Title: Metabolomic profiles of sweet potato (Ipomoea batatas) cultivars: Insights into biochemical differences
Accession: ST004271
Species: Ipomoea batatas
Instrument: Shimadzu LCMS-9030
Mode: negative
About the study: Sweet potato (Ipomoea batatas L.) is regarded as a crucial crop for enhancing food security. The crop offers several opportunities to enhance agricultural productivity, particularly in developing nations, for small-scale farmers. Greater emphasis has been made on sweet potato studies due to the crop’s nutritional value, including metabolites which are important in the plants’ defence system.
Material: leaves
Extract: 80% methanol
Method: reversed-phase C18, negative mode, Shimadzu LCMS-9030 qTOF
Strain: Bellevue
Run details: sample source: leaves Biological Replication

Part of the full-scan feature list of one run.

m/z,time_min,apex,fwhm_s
727.2502,4.14,9.4e2,5
723.3642,4.15,1.1e3,5
591.2697,4.15,1.0e3,2
643.2095,4.15,9.0e2,4
630.1312,4.15,8.4e2,4
641.2495,4.15,2.3e3,5
532.2566,4.15,1.2e3,2
788.2908,4.15,1.1e3,4
659.1665,4.15,9.3e2,6
823.5567,4.15,1.8e3,5
894.1866,4.15,1.3e3,4
531.1147,4.15,1.0e3,9
313.0358,4.15,1.0e3,6
416.9910,4.16,3.4e3,7
665.2888,4.16,2.6e3,11
553.1343,4.16,2.0e3,6
577.2862,4.16,2.1e3,4
637.2880,4.16,2.1e3,6
604.2122,4.16,1.9e3,4
499.1753,4.16,1.2e3,5
829.2641,4.16,1.1e3,4
300.0274,4.16,1.0e3,4
488.2610,4.16,8.5e2,2
515.2474,4.16,3.0e3,5
462.9964,4.16,1.9e3,6
420.1970,4.16,8.3e2,5
563.1046,4.17,1.3e3,5
621.1479,4.17,1.6e3,5
724.6389,4.17,1.0e3,2
666.2858,4.17,9.2e2,2
519.1159,4.18,2.9e3,4
945.5975,4.18,2.7e3,4
477.1048,4.18,1.2e3,5
791.4929,4.18,2.1e3,4
775.4742,4.18,1.7e3,5
596.3086,4.18,1.7e3,4
537.2580,4.18,1.4e3,4
557.1937,4.18,1.0e3,4
395.2440,4.18,9.1e2,1
605.2250,4.18,8.3e2,5
536.2549,4.19,1.6e3,3
905.1821,4.19,1.0e3,4
969.6232,4.19,1.7e3,4
711.3966,4.19,1.0e3,4
419.2291,4.19,1.2e3,5
835.3413,4.19,1.1e3,4
734.3045,4.19,8.5e2,4
423.1671,4.20,2.4e3,5
724.6599,4.20,2.0e3,2
499.2150,4.20,1.4e3,2
677.3190,4.20,1.2e3,2
679.2622,4.20,1.1e3,4
792.4961,4.20,9.3e2,5
314.9826,4.20,1.7e3,1
659.2402,4.20,1.3e3,5
725.2485,4.20,8.4e2,4
515.2296,4.21,1.4e3,3
577.2658,4.21,1.3e3,2
493.2110,4.21,1.2e3,8
724.6297,4.21,1.1e3,2
683.2869,4.21,1.0e3,11
921.2498,4.21,1.0e3,4
741.4971,4.21,1.2e3,5
789.4850,4.21,1.1e3,4
899.2665,4.21,1.6e3,3
275.1142,4.21,1.3e3,5
571.2392,4.22,3.1e3,7
711.2889,4.22,1.1e3,4
650.3115,4.22,1.0e3,4
573.2400,4.22,1.0e3,5
621.2567,4.22,9.8e2,3
740.4952,4.22,2.5e3,5
513.2028,4.22,2.2e3,7
520.1763,4.22,1.2e3,4
611.1786,4.22,1.2e3,5
319.1669,4.22,1.1e3,4
662.2589,4.22,1.1e3,5
467.2142,4.23,3.3e3,4
417.0660,4.23,2.4e3,4
607.2986,4.23,1.9e3,4
506.4207,4.23,8.5e2,4
649.3091,4.23,3.2e3,4
501.2353,4.23,2.9e3,5
661.2565,4.23,2.5e3,5
485.2400,4.23,2.0e3,6
601.2267,4.23,1.4e3,8
511.2548,4.23,1.2e3,3
733.2928,4.23,9.2e2,4
595.2785,4.24,2.3e3,6
569.2240,4.24,2.2e3,5
312.1205,4.24,1.3e3,5
533.2409,4.24,1.1e3,5
581.2637,4.24,1.0e3,4
481.1737,4.24,9.9e2,9
723.6655,4.24,9.6e2,1
675.2701,4.24,9.5e2,4
593.2258,4.24,1.2e3,3
639.2251,4.24,1.2e3,3
575.2514,4.24,2.5e3,6
559.1847,4.24,1.5e3,3
617.2254,4.24,1.4e3,5
572.2417,4.24,1.2e3,7
451.2110,4.25,2.5e3,4
577.2765,4.25,2.4e3,2
603.3025,4.25,2.2e3,4
557.2612,4.25,9.2e2,3
745.2747,4.25,9.0e2,3
291.0913,4.25,1.4e3,4
591.2097,4.25,1.2e3,4
595.1446,4.25,1.1e3,4
533.2040,4.25,1.0e3,6
421.2088,4.25,9.6e2,5
617.2633,4.25,1.2e3,3
299.0566,4.25,9.7e2,6
457.2449,4.26,1.9e3,6
603.1748,4.26,1.3e3,5
191.0202,4.26,1.0e3,2
577.2648,4.26,8.5e2,1
505.3856,4.26,2.0e3,3
935.2639,4.26,1.6e3,5
895.1423,4.27,1.0e3,4
933.2513,4.27,9.6e2,4
961.1882,4.27,8.9e2,2
919.1981,4.27,1.8e3,3
469.1687,4.27,1.6e3,5
335.1174,4.27,9.6e2,5
411.4917,4.27,9.0e2,6
648.2773,4.27,8.6e2,2
381.0127,4.28,2.4e3,6
912.2713,4.28,1.9e3,4
953.1820,4.28,8.9e2,3
941.1826,4.28,3.3e3,6
811.0284,4.28,1.9e3,4
915.2887,4.28,1.9e3,6
827.0225,4.28,1.3e3,6
936.2664,4.28,9.8e2,4
907.1994,4.28,9.0e2,4
300.0236,4.28,8.9e2,6
314.9728,4.28,1.8e3,4
411.1326,4.28,1.7e3,7
895.2713,4.28,1.2e3,5
411.5313,4.28,1.0e3,3
599.2119,4.28,8.4e2,4
271.0250,4.29,3.2e3,7
410.8540,4.29,2.2e3,4
411.2763,4.29,1.2e3,5
911.2677,4.29,3.5e3,5
409.3492,4.29,3.2e3,5
581.1926,4.29,2.9e3,3
410.3306,4.29,2.5e3,6
411.6588,4.29,9.8e2,5
298.9534,4.29,1.4e3,1
410.9099,4.29,1.2e3,7
409.5697,4.30,2.7e3,3
410.1352,4.30,2.7e3,8
653.1194,4.30,2.0e3,3
417.2501,4.30,1.7e3,9
409.8783,4.30,1.5e3,4
857.0117,4.30,1.1e3,6
409.4507,4.30,3.7e3,5
409.5509,4.30,3.6e3,5
409.3758,4.30,2.7e3,5
409.6608,4.30,2.6e3,5
329.9943,4.30,2.6e3,2
410.4475,4.30,2.3e3,6
411.3029,4.30,1.4e3,6
411.3782,4.30,1.2e3,5
411.7848,4.30,1.1e3,6
409.6820,4.31,3.2e3,6
989.2416,4.31,2.7e3,6
410.3759,4.31,2.3e3,6
410.4979,4.31,2.1e3,6
409.3924,4.31,2.1e3,5
409.8964,4.31,1.9e3,5
844.0418,4.31,1.8e3,6
410.7162,4.31,1.5e3,6
410.6139,4.31,1.1e3,5
991.2461,4.31,9.1e2,5
411.2566,4.31,8.7e2,6
328.9509,4.31,2.2e3,2
763.1205,4.31,2.2e3,6
410.4716,4.31,2.1e3,6
410.2556,4.31,2.0e3,6
928.1583,4.31,1.9e3,4
565.1973,4.31,1.6e3,3
410.9384,4.31,1.3e3,6
410.7478,4.31,1.3e3,6
298.9204,4.31,1.2e3,1
410.9639,4.31,9.6e2,6
409.4234,4.31,3.2e3,5
409.3238,4.31,2.6e3,5
611.2397,4.31,1.2e3,2
411.2337,4.31,1.1e3,6
411.6891,4.31,1.1e3,6
585.2119,4.31,1.0e3,3
407.1754,4.31,9.5e2,4
413.0267,4.32,3.0e3,6
409.8498,4.32,2.4e3,4
410.3037,4.32,2.3e3,6
410.3559,4.32,2.3e3,6
410.3998,4.32,2.2e3,6
409.3086,4.32,1.9e3,2
743.2581,4.32,1.6e3,5
411.3306,4.32,1.5e3,4
432.0097,4.32,1.4e3,9
411.1886,4.32,1.2e3,5
411.4035,4.32,1.1e3,5
411.4665,4.32,9.2e2,4
409.9462,4.32,3.1e3,4
409.7774,4.32,3.1e3,4
759.0829,4.32,1.8e3,4
409.5868,4.32,1.8e3,2
305.0617,4.32,1.2e3,6
411.7205,4.32,1.1e3,6
409.6321,4.32,2.8e3,5
410.8108,4.32,2.1e3,5
298.9494,4.32,1.6e3,2
410.7805,4.32,1.5e3,6
409.7533,4.33,3.2e3,5
410.4249,4.33,2.2e3,6
410.5260,4.33,2.0e3,6
941.3160,4.33,2.0e3,4
921.2151,4.33,1.4e3,5
990.2448,4.33,1.3e3,5
410.2052,4.33,1.1e3,4
385.0273,4.33,9.5e2,5
743.2260,4.33,9.0e2,3
410.5584,4.33,1.8e3,5
411.7528,4.33,9.9e2,7
900.3137,4.34,1.2e3,4
945.2528,4.34,1.1e3,4
411.8151,4.34,8.5e2,5
409.9949,4.34,2.1e3,5
745.2417,4.34,1.2e3,5
433.0055,4.34,8.4e2,8
578.2894,4.34,2.7e3,6
863.0207,4.35,1.4e3,7
531.2826,4.35,1.4e3,10
535.2199,4.35,3.1e3,7
490.2820,4.35,2.7e3,5
621.2573,4.35,2.7e3,5
375.2030,4.35,2.4e3,5
511.1834,4.36,1.4e3,6
408.9715,4.36,1.3e3,3
536.2230,4.36,1.1e3,10
491.2856,4.36,8.5e2,6
947.1359,4.37,1.1e3,10
939.6445,4.37,3.4e3,11
395.1389,4.37,2.7e3,7
622.2604,4.37,1.2e3,4
883.2810,4.37,1.2e3,4
575.2631,4.37,2.1e3,6
565.2380,4.37,1.3e3,5
711.2679,4.37,1.2e3,6
915.3074,4.37,8.9e2,5
715.3000,4.38,2.1e3,4
760.2930,4.38,2.0e3,4
453.2256,4.38,2.0e3,2
623.2992,4.38,1.6e3,7
409.2420,4.38,1.5e3,1
498.9939,4.38,1.9e3,11
941.6450,4.38,1.7e3,11
885.2969,4.38,1.2e3,5
809.3255,4.38,9.0e2,5
541.2674,4.38,8.6e2,6
663.3041,4.38,2.4e3,4
409.6159,4.38,1.2e3,2
467.1945,4.38,1.1e3,5
447.2245,4.38,1.1e3,5
709.3460,4.38,8.6e2,7
409.6781,4.38,8.5e2,1
574.2562,4.39,2.0e3,5
589.3243,4.39,1.4e3,11
673.2879,4.39,1.3e3,5
485.1990,4.39,9.5e2,6
385.1643,4.39,8.8e2,9
662.2567,4.39,8.5e2,1
759.2896,4.39,3.4e3,5
619.2781,4.39,3.1e3,10
483.2008,4.39,2.2e3,5
409.1868,4.39,1.5e3,2
410.1277,4.39,1.7e3,3
478.1836,4.39,1.2e3,5
689.2791,4.39,1.1e3,7
409.2159,4.39,1.1e3,2
716.3027,4.39,9.1e2,4
494.2333,4.40,2.7e3,4
515.2536,4.40,1.5e3,4
409.5047,4.40,1.2e3,3
571.2359,4.40,1.0e3,3
409.1189,4.40,9.0e2,2
664.2713,4.40,2.6e3,10
462.2440,4.40,2.2e3,5
664.3082,4.40,1.2e3,5
501.2347,4.40,1.2e3,7
466.9830,4.40,1.0e3,8
414.1595,4.41,3.2e3,5
453.2203,4.41,2.8e3,4
337.1333,4.41,1.8e3,5
594.2368,4.41,1.4e3,5
620.2811,4.41,1.3e3,8
687.2641,4.41,2.4e3,6
940.6475,4.41,2.1e3,10
455.2280,4.41,2.1e3,4
409.2974,4.41,1.2e3,2
668.2912,4.41,1.2e3,6
569.2237,4.41,9.0e2,3
354.0918,4.42,9.9e2,11
451.2114,4.42,3.1e3,5
469.2282,4.42,1.4e3,7
495.2383,4.42,1.3e3,11
763.2604,4.42,8.6e2,3
417.0660,4.42,1.3e3,5
328.9904,4.42,1.2e3,2
409.1599,4.43,1.9e3,4
757.2745,4.43,1.2e3,6
499.2180,4.43,1.1e3,4
409.2833,4.43,9.9e2,2
437.1565,4.43,9.9e2,11
713.4758,4.43,2.8e3,8
621.1510,4.43,1.1e3,2
401.0891,4.44,1.4e3,5
659.2410,4.44,8.6e2,8
371.1385,4.44,2.5e3,5
569.2573,4.44,1.4e3,7
625.1426,4.45,2.5e3,26
407.1388,4.45,2.1e3,5
621.2152,4.45,1.7e3,6
515.2447,4.45,1.6e3,1
575.2490,4.45,8.6e2,3
578.2874,4.45,1.3e3,2
575.2597,4.45,1.3e3,2
567.2585,4.46,2.8e3,10
639.2137,4.46,1.1e3,6
547.1834,4.46,9.3e2,9
917.2549,4.46,9.0e2,9
481.1976,4.46,2.2e3,9
293.1068,4.46,1.2e3,5
357.0622,4.47,1.4e3,5
493.3011,4.47,3.6e3,5
495.2341,4.47,1.1e3,3
543.1989,4.47,9.2e2,6
537.2002,4.47,1.7e3,5
488.1660,4.47,9.2e2,4
646.2602,4.48,8.7e2,6
433.2025,4.48,1.2e3,5
409.1736,4.48,9.8e2,1
225.1497,4.48,9.3e2,6
567.2215,4.48,9.0e2,6
548.2356,4.48,8.8e2,6
441.2503,4.49,2.9e3,8
971.4876,4.49,2.7e3,4
554.2309,4.49,1.6e3,6
515.2511,4.49,1.4e3,2
615.2580,4.49,1.2e3,5
507.2734,4.49,9.3e2,5
583.2169,4.49,2.6e3,8
671.2740,4.49,1.6e3,5
993.4698,4.49,1.6e3,4
491.2863,4.49,1.3e3,6
383.1388,4.49,1.5e3,5
509.2377,4.49,1.5e3,9
593.2256,4.49,1.2e3,7
493.2153,4.50,1.8e3,3
909.4124,4.50,1.3e3,4
444.2333,4.50,1.2e3,6
442.2536,4.50,1.2e3,7
357.1934,4.50,8.8e2,5
436.2194,4.51,1.0e3,6
887.4273,4.51,2.0e3,4
641.2290,4.51,1.3e3,10
463.0893,4.51,1.2e3,10
888.4309,4.51,9.7e2,4
419.2295,4.51,1.2e3,6
736.2614,4.51,1.1e3,5
565.1979,4.51,1.1e3,6
506.1577,4.51,8.6e2,3
626.1463,4.51,8.4e2,24
581.2339,4.52,1.3e3,4
469.1718,4.52,1.1e3,10
499.1593,4.52,9.1e2,6
631.3346,4.52,8.6e2,6
427.2346,4.52,2.1e3,10
931.2693,4.52,1.5e3,6
209.0949,4.52,1.5e3,6
665.3203,4.53,1.9e3,5
437.2151,4.53,1.3e3,14
855.0530,4.53,1.3e3,4
940.1728,4.53,1.1e3,6
227.1290,4.53,1.3e3,4
713.3626,4.53,1.1e3,6
449.2765,4.54,1.4e3,5
423.4430,4.54,8.3e2,2
939.1683,4.54,2.1e3,6
515.2460,4.54,1.6e3,2
423.6832,4.54,1.1e3,2
313.0360,4.54,9.6e2,6
493.0289,4.54,8.6e2,6
737.2645,4.54,8.3e2,6
343.0829,4.55,2.8e3,6
